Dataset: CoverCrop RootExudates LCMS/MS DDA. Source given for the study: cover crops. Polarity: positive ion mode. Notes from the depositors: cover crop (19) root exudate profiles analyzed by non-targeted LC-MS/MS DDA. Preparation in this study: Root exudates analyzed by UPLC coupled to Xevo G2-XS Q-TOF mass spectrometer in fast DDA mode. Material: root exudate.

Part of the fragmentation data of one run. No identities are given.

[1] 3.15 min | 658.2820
197.0879 0.01; 227.0701 0.01; 316.8783 0.02; 350.1932 0.01; 353.1071 0.02; 407.1619 0.02; 478.2281 0.02; 496.2449 1.00; 497.2543 0.18; 497.2838 0.03; 498.2552 0.02; 535.1652 0.02; 558.2873 0.02; 601.5643 0.01; 606.2161 0.01; 616.3045 0.03; 617.1448 0.02; 622.1440 0.02; 625.5241 0.02; 640.2090 0.01; 640.2648 0.02; 641.2525 0.02

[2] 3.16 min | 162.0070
65.0356 0.01; 75.0233 0.02; 77.0386 0.05; 77.0453 0.02; 78.0505 0.01; 89.0413 0.02; 90.0476 0.02; 91.0546 0.22; 101.0401 0.30; 102.0324 0.02; 102.0422 0.02; 103.0535 0.02; 103.0630 0.01; 117.0575 0.36; 118.0652 0.51; 119.0679 0.04; 128.0502 1.00; 129.0547 0.16; 130.0660 0.20; 131.0710 0.01; 135.0229 0.01; 135.0353 0.01

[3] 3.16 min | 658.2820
162.0335 0.01; 286.1434 0.01; 353.0794 0.02; 386.2031 0.02; 391.1143 0.01; 425.1625 0.01; 478.6609 0.01; 496.2456 1.00; 497.2452 0.15; 497.2630 0.07; 545.8086 0.02; 585.0241 0.03; 622.2756 0.01; 640.1260 0.01

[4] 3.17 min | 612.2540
112.1147 0.30; 118.0856 0.05; 127.0457 0.04; 162.0333 0.23; 162.0419 0.38; 181.1068 0.05; 205.0602 0.06; 209.0373 0.06; 225.0749 0.57; 231.0738 0.20; 240.1596 0.07; 249.1088 0.04; 290.0781 0.04; 303.1009 0.06; 339.1195 1.00; 340.1262 0.13; 450.2240 0.15; 483.1664 0.06; 487.7122 0.07; 501.1781 0.22; 502.1725 0.05; 568.2907 0.06

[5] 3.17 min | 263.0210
83.0822 0.07; 91.0568 0.08; 93.0750 0.08; 116.0702 0.15; 117.0712 0.07; 120.0823 1.00; 121.0904 0.09; 130.0670 0.09; 132.0430 0.10; 132.0498 0.12; 134.0578 0.11; 135.0525 0.12; 164.0678 0.08; 172.0689 0.12; 182.0467 0.27; 182.0864 0.08; 201.1077 0.08; 203.0266 0.08; 204.0478 0.14; 217.0363 0.11; 217.0472 0.13; 218.1398 0.11

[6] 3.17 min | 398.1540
115.1017 0.04; 160.0555 0.04; 177.0965 0.07; 193.0809 0.04; 199.0605 0.06; 204.0764 0.22; 205.0466 0.08; 232.0715 0.11; 233.0762 0.06; 237.1229 0.65; 249.9706 0.04; 250.0816 0.27; 250.0939 0.09; 251.0910 0.31; 252.0968 0.05; 264.1273 0.03; 270.1603 0.04; 284.0686 0.03; 309.1635 0.04; 335.1921 0.06; 339.1074 1.00; 340.1156 0.06

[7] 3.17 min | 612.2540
112.1094 0.14; 118.0861 0.11; 145.0482 0.09; 159.0352 0.11; 162.0374 0.72; 166.1203 0.10; 225.0794 0.70; 226.0795 0.10; 231.0779 0.45; 288.0811 0.09; 290.0848 0.12; 339.1174 1.00; 340.1167 0.17; 410.0864 0.16; 437.2054 0.07; 450.2239 0.25; 451.2268 0.10; 470.7054 0.09; 501.1689 0.31; 522.1438 0.07; 594.2775 0.07; 594.3469 0.07

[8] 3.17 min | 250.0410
91.0572 1.00; 95.0593 0.17; 116.0533 0.07; 122.0639 0.25; 132.0451 0.08; 134.0209 0.12; 140.9682 0.08; 143.0602 0.11; 145.0485 0.07; 146.0793 0.10; 147.0440 0.13; 149.0237 0.10; 149.9046 0.11; 151.0531 0.07; 152.0437 0.17; 162.0432 0.16; 178.0717 0.07; 190.1429 0.32; 191.0750 0.12; 194.0633 0.12; 207.0653 0.08; 233.0426 0.07

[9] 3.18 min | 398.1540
155.0813 0.04; 165.0536 0.08; 170.0657 0.05; 175.0904 0.04; 177.1027 0.23; 178.0635 0.17; 204.0803 0.37; 208.0680 0.08; 232.0751 0.15; 233.0885 0.06; 237.1237 1.00; 250.0846 0.35; 250.0998 0.09; 251.0912 0.68; 252.1007 0.07; 276.0718 0.06; 311.0128 0.05; 337.1239 0.05; 339.1091 0.94; 340.1177 0.16; 355.1583 0.04; 380.2494 0.06

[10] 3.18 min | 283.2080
83.0892 0.07; 100.1184 0.12; 102.0567 0.03; 110.0660 0.05; 112.1123 1.00; 113.1152 0.04; 122.0287 0.03; 140.1377 0.03; 140.1440 0.11; 143.0501 0.03; 146.0607 0.06; 152.0542 0.04; 152.0782 0.04; 156.1145 0.07; 159.0529 0.06; 172.1333 0.04; 178.1186 0.03; 184.0757 0.03; 184.1294 0.05; 184.1350 0.03; 222.0525 0.04; 226.0743 0.03

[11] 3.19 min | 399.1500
104.1126 0.12; 177.0596 0.10; 177.1042 0.24; 178.0602 0.09; 178.0890 0.10; 179.9994 0.10; 198.1062 0.09; 219.1084 0.10; 237.1241 1.00; 238.1257 0.16; 248.1105 0.10; 250.0869 0.08; 252.0975 0.13; 257.1397 0.12; 283.1308 0.08; 283.1481 0.08; 303.8639 0.08; 309.0694 0.08; 312.0536 0.11; 313.0782 0.08; 338.1498 0.08; 360.0235 0.09

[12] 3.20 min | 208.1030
67.0478 0.05; 80.0474 0.11; 80.0512 0.20; 81.0320 0.08; 81.0387 0.16; 81.0423 0.05; 83.0875 0.06; 84.9599 1.00; 95.0503 0.08; 104.9640 0.04; 108.0436 0.10; 109.0749 0.15; 119.0794 0.07; 121.0264 0.06; 127.0478 0.28; 127.0880 0.08; 134.0074 0.05; 146.0067 0.07; 149.0218 0.10; 159.0757 0.04; 163.1358 0.05; 166.9662 0.05

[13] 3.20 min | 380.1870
110.9765 0.11; 189.1403 0.15; 201.1198 0.11; 233.0585 0.10; 237.1196 0.08; 237.1301 0.15; 242.1493 0.08; 257.1497 0.13; 263.0530 0.13; 263.1393 0.10; 266.1832 1.00; 266.1942 0.27; 269.1181 0.16; 278.1215 0.07; 281.1117 0.10; 301.0449 0.07; 331.1797 0.11; 362.1707 0.09; 362.1991 0.15; 362.2573 0.10; 363.0917 0.14; 364.1254 0.12

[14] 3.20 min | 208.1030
69.0326 0.03; 80.0509 0.20; 81.0306 0.05; 81.0358 0.04; 83.0854 0.06; 84.9605 1.00; 91.0529 0.03; 103.0643 0.03; 106.0638 0.09; 108.0436 0.03; 108.0481 0.08; 109.0769 0.17; 111.0438 0.03; 127.0516 0.22; 134.0128 0.04; 146.0112 0.05; 148.1069 0.03; 149.0249 0.03; 151.0599 0.03; 162.1350 0.04; 165.0605 0.06; 194.0704 0.03

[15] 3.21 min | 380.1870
107.0588 0.10; 160.0729 0.08; 179.0706 0.06; 202.1341 0.05; 203.0677 0.07; 204.1459 0.08; 205.0478 0.06; 207.1510 0.06; 224.0794 0.08; 224.1664 0.10; 245.1004 0.06; 247.0819 0.06; 247.1080 0.07; 263.1295 0.07; 266.1850 1.00; 282.0989 0.12; 283.0586 0.06; 303.0476 0.13; 320.1242 0.05; 346.1975 0.06; 362.0577 0.08; 362.2175 0.10

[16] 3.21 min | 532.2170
98.1022 0.18; 178.0692 0.23; 206.1138 0.36; 206.1333 0.39; 208.1334 0.78; 213.1308 0.18; 220.1304 0.35; 220.1405 0.23; 248.0004 0.19; 254.1065 0.20; 286.1068 0.23; 317.1580 0.24; 324.1396 0.23; 342.1227 0.22; 352.1786 0.53; 370.1866 1.00; 371.1916 0.47; 402.1089 0.19; 418.7638 0.36; 496.1295 0.29; 514.2299 0.46; 515.2277 0.21

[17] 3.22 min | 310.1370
113.1142 0.05; 115.0596 0.04; 118.0912 0.03; 140.0601 0.03; 145.0852 0.03; 147.0449 0.07; 149.0347 0.06; 149.0554 0.04; 152.0588 0.03; 161.0699 0.03; 175.0371 0.14; 180.0718 0.05; 192.0821 0.04; 205.0960 0.04; 207.0650 0.18; 210.0524 0.03; 235.0103 0.04; 236.0392 0.03; 236.0662 0.04; 251.0923 1.00; 252.0950 0.13; 292.0942 0.03

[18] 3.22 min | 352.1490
90.0556 0.22; 124.0427 0.28; 165.0599 0.23; 180.0671 0.36; 195.0426 0.21; 195.0823 0.22; 196.0720 0.30; 216.0745 0.22; 216.0979 0.46; 217.0134 0.26; 230.1597 0.22; 234.0774 0.79; 235.0850 0.22; 252.0819 0.38; 252.0984 0.40; 270.1048 1.00; 298.0613 0.84; 299.0736 0.22; 316.1541 0.28; 321.1086 0.25; 324.0804 0.37; 324.0912 0.22

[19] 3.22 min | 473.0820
118.0709 0.03; 128.0485 0.03; 146.0608 0.04; 148.0694 0.03; 162.0395 1.00; 163.0411 0.56; 164.0356 0.41; 165.0368 0.25; 165.0446 0.10; 197.1369 0.03; 214.0784 0.03; 231.1522 0.04; 242.1003 0.03; 265.9722 0.03; 296.0213 0.03; 329.0773 0.03; 341.6502 0.03; 344.1241 0.06; 373.1217 0.04; 373.1550 0.03; 439.1330 0.04; 456.1570 0.03

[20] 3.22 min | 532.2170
124.0402 0.17; 174.0603 0.30; 193.0576 0.40; 206.1176 0.60; 208.1319 0.50; 220.1374 0.29; 233.1390 0.17; 244.1662 0.19; 270.0961 0.26; 288.1074 0.19; 293.0028 0.20; 361.0001 0.20; 370.1889 1.00; 370.2062 0.22; 411.1141 0.30; 451.1209 0.21; 471.2722 0.19; 476.0900 0.26; 495.1718 0.23; 514.2038 0.29; 514.2369 0.56; 514.9692 0.25

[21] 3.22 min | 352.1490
124.0410 0.25; 138.0596 0.26; 139.0446 0.27; 166.0613 0.43; 196.0605 0.49; 204.0426 0.47; 221.0643 0.26; 227.1552 0.32; 234.0780 0.30; 249.1595 0.34; 252.0858 0.50; 252.1112 0.33; 253.0840 0.31; 259.1490 0.34; 266.0383 0.35; 270.1111 0.54; 270.1249 0.41; 271.1003 0.33; 276.0699 0.36; 298.0683 1.00; 334.1167 0.30; 334.1654 0.63

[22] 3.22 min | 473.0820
57.0370 0.04; 127.0383 0.06; 133.0645 0.07; 162.0370 0.77; 162.0442 0.41; 163.0406 0.63; 164.0346 1.00; 165.0366 0.43; 165.0480 0.15; 179.0411 0.04; 194.1183 0.05; 218.0883 0.05; 235.1094 0.06; 256.1269 0.06; 273.0688 0.05; 284.1223 0.04; 293.9866 0.11; 306.0879 0.04; 326.1120 0.05; 338.1125 0.06; 410.1826 0.05; 456.1006 0.07

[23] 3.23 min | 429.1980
111.0612 0.04; 114.0953 0.03; 123.0431 0.01; 153.0634 0.03; 169.0468 0.02; 193.1347 0.33; 193.1476 0.07; 194.1343 0.02; 194.1449 0.02; 194.1529 0.02; 206.0631 0.02; 223.1434 0.04; 235.1409 0.16; 235.1513 0.13; 236.1543 0.02; 253.1551 1.00; 254.1578 0.08; 365.1539 0.02; 369.1988 0.05; 369.2173 0.05; 370.1861 0.02; 370.2068 0.03

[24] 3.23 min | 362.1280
104.1116 0.26; 127.0714 0.89; 127.0785 0.24; 149.1021 0.21; 152.1083 0.67; 157.9975 0.17; 165.0512 0.24; 171.0492 0.17; 177.0564 0.16; 177.0690 0.21; 181.0473 0.27; 189.0537 0.16; 204.1079 0.19; 206.0806 0.34; 221.0908 0.25; 260.1719 0.26; 288.1586 1.00; 289.1663 0.22; 303.0982 0.17; 316.1544 0.73; 319.1372 0.26; 344.1531 0.85

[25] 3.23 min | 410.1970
99.0488 0.34; 118.0925 0.24; 151.0767 0.19; 162.0368 1.00; 168.0224 0.44; 173.0763 0.23; 189.0676 0.20; 204.1519 0.23; 211.0793 0.19; 222.1931 0.24; 225.9767 0.45; 249.0876 0.94; 284.0320 0.18; 284.1650 0.20; 286.1070 0.20; 337.1117 0.20; 347.2314 0.27; 358.1509 0.24; 365.2162 0.40; 380.2131 0.20; 393.1760 0.29; 393.2134 0.23

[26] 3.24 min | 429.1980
111.0544 0.01; 112.1139 0.01; 127.0781 0.02; 132.0999 0.01; 153.0655 0.04; 153.0744 0.02; 171.0829 0.02; 193.1351 0.52; 194.1375 0.04; 199.0665 0.01; 219.0271 0.02; 223.1424 0.02; 235.1438 0.20; 235.1522 0.08; 236.1408 0.01; 253.1556 1.00; 254.1389 0.01; 254.1529 0.04; 254.1627 0.09; 369.2031 0.10; 369.2233 0.03; 411.2562 0.02

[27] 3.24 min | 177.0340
77.0442 0.11; 90.0351 1.00; 105.0258 0.10; 105.0343 0.23; 117.0497 0.13; 117.0760 0.07; 118.0501 0.17; 118.0573 0.18; 119.0371 0.58; 131.0618 0.08; 132.0790 0.09; 134.0468 0.20; 135.0307 0.18; 135.0353 0.34; 145.0343 0.28; 145.0439 0.50; 146.0214 0.14; 146.0287 0.14; 146.0419 0.21; 147.0288 0.11; 161.1255 0.10; 162.0451 0.28

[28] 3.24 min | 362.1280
84.0480 0.22; 101.1243 0.21; 127.0722 0.83; 127.0800 0.35; 152.1042 0.23; 153.0587 0.22; 165.0501 0.26; 165.0628 0.44; 167.0652 0.37; 183.1252 0.20; 191.0724 0.22; 206.0800 0.22; 207.0623 0.24; 223.0903 0.20; 262.0784 0.22; 275.9536 0.20; 281.0694 0.20; 288.1607 1.00; 316.1395 0.21; 316.1560 0.24; 319.1334 0.24; 344.1490 0.40

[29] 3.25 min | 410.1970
84.0845 0.15; 112.1074 0.15; 114.0915 0.22; 120.0847 0.14; 149.0182 0.15; 162.0325 0.31; 162.0393 1.00; 237.1217 0.31; 249.0906 0.23; 251.1097 0.15; 266.1776 0.21; 266.1876 0.31; 267.2029 0.18; 297.1630 0.15; 320.1584 0.15; 324.0870 0.23; 336.2064 0.19; 363.0715 0.14; 380.2168 0.14; 392.0930 0.19; 393.0665 0.25; 393.1681 0.14

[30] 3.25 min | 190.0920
91.0555 0.09; 92.0478 0.12; 109.0846 0.12; 115.0514 0.09; 120.0829 0.35; 131.0752 0.16; 132.0801 0.19; 134.0948 0.10; 146.0950 0.48; 146.1095 0.21; 147.1031 0.38; 147.1108 0.33; 148.1002 0.14; 148.1127 0.86; 149.0315 0.09; 149.1116 0.13; 162.0910 1.00; 162.0979 0.37; 169.0915 0.12; 172.0391 0.12; 174.1304 0.09; 175.0978 0.09

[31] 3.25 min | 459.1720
91.0409 0.05; 99.0420 0.07; 116.0734 0.18; 162.0590 0.06; 182.0779 0.18; 201.0783 0.06; 205.0715 0.06; 213.0953 0.06; 237.9565 0.06; 249.0299 0.06; 262.1045 0.05; 265.0892 0.06; 273.9558 0.05; 280.1223 0.39; 297.1503 1.00; 298.1484 0.06; 339.1544 0.11; 354.9794 0.05; 359.0520 0.07; 406.1647 0.05; 431.0844 0.06; 459.1684 0.11

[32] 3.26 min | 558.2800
84.0883 0.04; 100.1148 0.04; 116.0695 0.08; 139.0809 0.07; 162.0439 0.05; 163.0332 0.04; 214.1273 0.11; 235.1037 0.04; 280.1285 0.11; 297.1350 0.08; 297.1463 0.30; 410.2222 0.04; 431.0542 0.05; 447.2083 0.05; 453.1903 0.05; 459.1970 1.00; 459.2106 0.51; 460.2068 0.40; 494.2000 0.05; 499.9141 0.04; 540.2131 0.07; 543.2122 0.17

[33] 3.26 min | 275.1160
105.0467 0.28; 117.0750 0.52; 131.0448 0.31; 136.9902 0.35; 145.0597 1.00; 147.0640 0.34; 148.0363 0.52; 149.0608 0.46; 149.0776 0.36; 165.0800 0.81; 176.0669 0.34; 177.1093 0.56; 184.0506 0.30; 186.1319 0.40; 186.9949 0.39; 194.1224 0.54; 196.1159 0.42; 200.0522 0.65; 204.0456 0.34; 206.0567 0.51; 212.0457 0.42; 257.0959 0.69

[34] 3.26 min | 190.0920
89.0437 0.07; 92.0474 0.14; 115.0525 0.08; 116.0481 0.32; 117.0572 0.11; 120.0766 0.11; 120.0891 0.08; 128.0507 0.13; 132.0815 0.08; 135.0961 0.14; 144.0466 0.09; 146.0937 0.15; 146.1012 0.46; 147.1036 0.44; 148.1124 1.00; 149.1244 0.11; 157.0573 0.08; 159.0582 0.07; 162.0304 0.07; 162.0916 0.46; 163.0931 0.07; 175.0181 0.08

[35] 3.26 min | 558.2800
116.0733 0.26; 162.0340 0.13; 162.0395 0.06; 163.0374 0.11; 215.0959 0.07; 233.0533 0.07; 280.1178 0.14; 297.1513 0.07; 298.1479 0.09; 359.0005 0.08; 364.1029 0.11; 368.0852 0.07; 418.0305 0.06; 459.1992 1.00; 460.2116 0.07; 463.8637 0.18; 477.0613 0.06; 478.2588 0.14; 533.6360 0.06; 541.1166 0.12; 543.2177 0.12; 558.2823 0.08

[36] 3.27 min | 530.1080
85.0282 0.03; 162.0373 1.00; 163.0413 0.52; 164.0330 0.72; 164.0427 0.19; 165.0413 0.26; 165.0495 0.08; 166.0325 0.04; 228.1054 0.03; 301.0987 0.02; 301.1205 0.04; 326.0740 0.03; 368.1283 0.03; 368.2087 0.03; 393.1219 0.04; 398.1659 0.03; 425.1908 0.03; 471.9757 0.02; 495.0444 0.02; 495.2316 0.03; 512.2228 0.08; 512.2457 0.03

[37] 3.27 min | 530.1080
85.0304 0.03; 162.0374 1.00; 163.0395 0.53; 164.0334 0.66; 164.0409 0.22; 165.0355 0.31; 165.0492 0.06; 207.0342 0.03; 215.1120 0.03; 341.1115 0.04; 367.1931 0.03; 373.2283 0.02; 389.2396 0.02; 391.0687 0.02; 424.1396 0.03; 432.1909 0.03; 437.3509 0.03; 459.2440 0.03; 467.2453 0.03; 495.2256 0.04; 512.2438 0.07; 513.2421 0.04

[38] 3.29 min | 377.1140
70.0659 0.03; 70.0740 0.03; 82.0735 0.05; 91.0579 0.04; 130.0751 0.03; 159.0799 0.03; 184.1291 0.03; 208.1377 0.04; 261.0780 0.03; 261.1314 0.03; 265.0363 0.03; 272.2567 0.03; 276.9907 0.03; 279.0596 0.04; 296.0419 0.05; 296.1163 0.04; 300.0873 0.04; 314.0673 0.03; 319.1390 1.00; 320.1371 0.05; 320.1495 0.13; 359.2008 0.05

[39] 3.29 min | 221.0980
78.0331 0.06; 78.0418 0.03; 79.0199 0.03; 83.0853 0.04; 93.0518 0.04; 103.0547 0.03; 119.0671 0.03; 121.0410 1.00; 122.0410 0.06; 122.0485 0.05; 134.1086 0.03; 139.0479 0.38; 139.0558 0.27; 140.0547 0.03; 159.0182 0.04; 161.0576 0.08; 162.0360 0.03; 175.0450 0.06; 176.0766 0.03; 203.1126 0.06; 203.1212 0.04; 204.0766 0.05

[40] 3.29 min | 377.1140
88.0511 0.05; 118.0887 0.03; 121.0668 0.05; 203.1107 0.03; 215.1260 0.06; 236.1037 0.06; 243.0944 0.05; 261.1280 0.03; 263.1393 0.03; 276.9698 0.05; 279.0410 0.03; 295.1160 0.04; 301.1347 0.03; 313.0653 0.05; 315.1517 0.03; 319.1379 1.00; 320.1389 0.06; 320.1493 0.04; 332.1631 0.05; 360.1429 0.04; 360.1792 0.09; 361.6831 0.03

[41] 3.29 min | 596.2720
105.0511 0.37; 160.0820 1.00; 191.0247 0.32; 222.1346 0.37; 222.1591 0.30; 240.1568 0.68; 258.1722 0.66; 276.1794 0.44; 276.1890 0.27; 279.2094 0.27; 310.0991 0.26; 338.1624 0.32; 338.6599 0.27; 402.1988 0.33; 402.2119 0.35; 441.1558 0.31; 444.2380 0.56; 458.1957 0.31; 516.1995 0.64; 521.1526 0.25; 553.3024 0.36; 578.2752 0.57

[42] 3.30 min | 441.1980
106.0664 0.17; 107.0666 0.11; 126.9652 0.11; 162.0376 0.15; 219.1522 0.86; 220.1309 0.15; 220.1561 0.11; 223.1182 0.11; 236.9465 0.30; 261.1618 0.25; 267.1609 0.11; 279.1576 0.19; 279.1709 1.00; 279.1855 0.22; 280.1785 0.31; 291.1773 0.27; 319.0120 0.12; 370.0390 0.11; 381.2046 0.14; 423.2513 0.23; 434.9525 0.12; 435.1394 0.15

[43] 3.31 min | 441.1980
128.0652 0.12; 162.0360 0.43; 162.0462 0.15; 176.0705 0.14; 219.1511 0.50; 236.9304 0.12; 236.9418 0.43; 249.1601 0.14; 265.1553 0.15; 275.0964 0.20; 279.1718 1.00; 280.1772 0.16; 319.0176 0.28; 323.1746 0.14; 326.1186 0.11; 328.1377 0.16; 360.1908 0.14; 370.1845 0.12; 396.2670 0.16; 405.0709 0.13; 424.0861 0.13; 438.9773 0.16

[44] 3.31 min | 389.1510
109.0815 0.38; 137.0765 0.49; 156.0676 0.55; 161.0365 0.33; 162.0802 0.35; 210.1193 0.31; 230.1389 0.40; 233.1097 0.48; 244.1569 0.42; 249.0862 0.31; 255.0758 0.37; 279.1681 0.61; 282.2148 0.40; 289.1364 0.36; 290.0824 0.43; 305.1197 0.48; 307.0609 0.36; 328.1844 0.54; 343.1422 1.00; 371.2136 0.39; 372.1633 0.54; 372.2061 0.70

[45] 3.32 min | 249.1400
82.0641 0.06; 82.0746 0.04; 107.0610 0.42; 108.0209 0.04; 108.0683 0.07; 124.1240 0.05; 151.0342 0.13; 151.0428 0.13; 152.0414 0.06; 167.0853 0.05; 172.1105 0.13; 172.1201 0.08; 188.0480 0.05; 188.0586 0.19; 188.0697 0.08; 189.0601 0.11; 189.1395 1.00; 190.1425 0.04; 203.0744 0.16; 203.0849 0.25; 204.0868 0.05; 231.0759 0.11

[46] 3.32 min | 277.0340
58.9981 0.04; 85.0406 0.16; 110.0762 0.05; 146.0605 0.43; 147.0575 0.03; 150.0988 0.04; 156.0703 0.03; 158.0471 0.20; 158.0554 0.17; 173.0713 1.00; 174.0692 0.04; 174.0822 0.07; 196.0625 0.06; 201.0447 0.04; 216.0374 0.19; 217.0380 0.12; 217.0491 0.09; 217.0600 0.07; 218.0510 0.04; 231.0569 0.18; 231.0733 0.07; 262.0430 0.07

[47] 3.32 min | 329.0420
202.0435 0.05; 204.9915 0.01; 226.0444 0.78; 227.0477 0.09; 254.0331 0.04; 254.0439 0.02; 255.0410 0.01; 272.0470 0.01; 272.0571 0.02; 283.0663 1.00; 284.0631 0.05; 284.0758 0.07

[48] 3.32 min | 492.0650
84.0504 0.02; 120.0483 0.01; 162.0376 0.34; 163.0368 0.02; 163.0492 0.02; 169.0038 0.03; 184.0146 0.02; 184.0280 0.03; 184.0706 0.01; 185.0396 0.07; 201.0186 0.04; 263.1359 0.01; 263.1429 0.03; 264.1481 0.02; 316.0560 0.01; 327.1467 0.02; 346.0738 1.00; 347.0760 0.22; 402.1735 0.01; 415.1833 0.01; 415.9931 0.01; 448.1823 0.01

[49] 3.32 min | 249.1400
80.0482 0.09; 80.0546 0.20; 93.0559 0.07; 107.0624 0.36; 108.0643 0.08; 110.0931 0.11; 117.0453 0.09; 123.0461 0.14; 135.0341 0.20; 145.0392 0.11; 151.0418 0.48; 151.0482 0.20; 162.0560 0.08; 163.0315 0.07; 168.0685 0.12; 172.1201 0.20; 188.0568 0.65; 189.1421 1.00; 189.1517 0.20; 203.0856 0.71; 204.0967 0.10; 231.0778 0.10

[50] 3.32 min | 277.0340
85.0403 0.03; 85.0455 0.07; 146.0618 0.70; 147.0710 0.05; 158.0455 0.30; 158.0548 0.14; 159.0512 0.05; 172.0609 0.03; 173.0717 1.00; 173.0805 0.24; 174.0774 0.18; 201.0438 0.04; 214.0331 0.03; 216.0373 0.30; 217.0369 0.11; 217.0446 0.33; 218.0458 0.04; 218.0570 0.11; 231.0564 0.13; 231.0682 0.12; 262.0359 0.09; 262.0473 0.09

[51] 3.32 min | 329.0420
202.0453 0.07; 205.9822 0.01; 226.0437 0.72; 227.0488 0.11; 254.0403 0.06; 272.0541 0.02; 283.0653 1.00; 284.0695 0.12

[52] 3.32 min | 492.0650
151.1274 0.02; 160.0751 0.01; 162.0387 0.27; 163.0458 0.02; 168.0477 0.02; 169.0049 0.03; 185.0442 0.06; 201.0178 0.04; 201.0260 0.02; 202.0328 0.01; 263.1406 0.02; 263.1544 0.02; 290.1516 0.01; 340.6510 0.03; 341.0034 0.01; 346.0364 0.01; 346.0726 1.00; 347.0797 0.13; 348.2167 0.01; 361.9953 0.01; 433.5330 0.01

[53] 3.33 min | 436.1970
103.0536 0.06; 113.0238 0.06; 117.0073 0.10; 172.1452 0.05; 187.0426 0.08; 190.1334 0.05; 265.0727 0.05; 265.0892 0.15; 291.0633 0.23; 291.0973 0.08; 315.8747 0.08; 318.0684 0.05; 337.0284 0.08; 337.1524 0.10; 348.1260 1.00; 349.1302 0.25; 349.1532 0.05; 400.2195 0.05; 418.2077 0.10; 419.1709 0.05; 419.2020 0.91; 420.2036 0.27

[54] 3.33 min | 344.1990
89.0604 1.00; 114.0946 0.12; 123.0439 0.08; 126.0632 0.07; 130.0490 0.19; 133.0871 0.47; 167.1342 0.08; 176.9608 0.23; 177.1112 0.07; 183.0753 0.11; 198.0974 0.12; 217.9616 0.10; 220.9482 0.20; 220.9593 0.15; 240.2016 0.08; 244.1033 0.07; 254.1069 0.08; 257.9870 0.08; 263.1739 0.09; 289.1113 0.10; 308.2014 0.08; 326.1798 0.10

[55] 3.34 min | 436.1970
110.0966 0.07; 151.0390 0.06; 152.0503 0.05; 160.0767 0.12; 176.1124 0.06; 265.0895 0.13; 273.0161 0.07; 290.0862 0.06; 291.0727 0.17; 292.0722 0.06; 292.1003 0.05; 348.1250 1.00; 349.1289 0.20; 349.1563 0.07; 366.1487 0.05; 401.1896 0.07; 418.0569 0.07; 418.1946 0.08; 418.2155 0.08; 418.2315 0.22; 419.2076 0.36; 420.2025 0.13

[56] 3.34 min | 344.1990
89.0610 1.00; 90.0979 0.13; 114.0898 0.17; 133.0852 0.44; 133.0948 0.08; 156.0558 0.12; 156.1379 0.08; 177.1094 0.09; 179.0815 0.11; 180.0918 0.12; 200.1304 0.16; 211.0574 0.09; 216.9646 0.08; 220.9535 0.37; 243.1685 0.08; 245.0694 0.10; 262.0354 0.11; 280.0299 0.12; 283.0755 0.12; 295.1029 0.12; 307.0869 0.08; 327.2368 0.09

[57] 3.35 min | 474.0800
118.0688 0.01; 129.0549 0.01; 145.0484 0.01; 162.0379 0.35; 163.0363 0.10; 163.0436 0.14; 164.0335 1.00; 165.0361 0.15; 165.0512 0.02; 166.0326 0.06; 166.0439 0.02; 216.0077 0.02; 257.1607 0.01; 282.1604 0.01; 310.2207 0.01; 324.1041 0.03; 326.0910 0.01; 392.1419 0.01; 410.1719 0.01; 410.1951 0.01

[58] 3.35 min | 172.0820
65.0398 0.05; 71.9306 0.13; 72.9322 0.05; 87.0072 0.06; 89.9474 0.05; 91.0510 0.09; 91.0614 0.13; 115.0503 0.12; 116.0508 0.12; 117.0707 0.08; 128.0601 0.18; 130.0656 0.13; 131.0791 0.05; 132.0885 0.10; 143.0692 0.06; 145.0678 0.08; 145.0781 0.06; 151.1160 0.06; 156.0810 0.12; 157.0889 1.00; 158.0897 0.20; 170.0950 0.16

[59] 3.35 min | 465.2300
109.0275 0.32; 124.0327 0.09; 124.0389 0.29; 133.0902 0.09; 154.1298 0.12; 166.0509 0.15; 181.0474 1.00; 181.0566 0.43; 189.0682 0.09; 189.0905 0.11; 268.0837 0.55; 315.0754 0.14; 317.0813 0.12; 336.1695 0.12; 368.1162 0.14; 376.2090 0.09; 378.1639 0.16; 393.2522 0.17; 394.2526 0.13; 403.1904 0.11; 430.1899 0.09; 436.1268 0.13

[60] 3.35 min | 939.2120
162.0385 0.07; 324.0901 1.00; 325.0944 0.14; 326.0879 0.01; 470.1057 0.33; 471.1104 0.06

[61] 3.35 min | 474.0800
85.0281 0.02; 111.0387 0.02; 118.0647 0.02; 128.0449 0.02; 131.1194 0.01; 162.0364 0.21; 162.0435 0.15; 163.0390 0.23; 163.0501 0.05; 164.0357 1.00; 165.0390 0.22; 166.0335 0.06; 166.0460 0.02; 167.0376 0.01; 187.0779 0.01; 203.1421 0.02; 215.1502 0.04; 329.1214 0.02; 410.1846 0.03; 411.1831 0.01; 413.2175 0.02; 438.1452 0.02

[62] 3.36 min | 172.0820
88.0180 0.07; 89.0383 0.06; 89.9429 0.10; 91.0568 0.35; 115.0553 0.15; 116.0676 0.06; 117.0567 0.08; 127.0560 0.07; 128.0604 0.14; 129.0521 0.06; 129.0730 0.31; 131.0608 0.08; 131.0779 0.08; 142.0613 0.13; 143.0708 0.15; 144.0875 0.05; 146.0564 0.08; 154.0668 0.08; 156.0773 0.17; 156.0887 0.05; 157.0919 1.00; 158.0998 0.06

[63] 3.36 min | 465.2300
81.0316 0.21; 106.0307 0.63; 110.0387 0.15; 113.0173 0.15; 124.0382 0.37; 143.1201 0.17; 147.0261 0.15; 155.0729 0.23; 173.0783 0.18; 181.0458 0.97; 181.0542 1.00; 249.1611 0.26; 261.0822 0.22; 268.0832 0.29; 277.0531 0.16; 308.0922 0.16; 320.0200 0.24; 376.2184 0.22; 383.1414 0.17; 406.2694 0.21; 419.1542 0.26; 430.1946 0.15
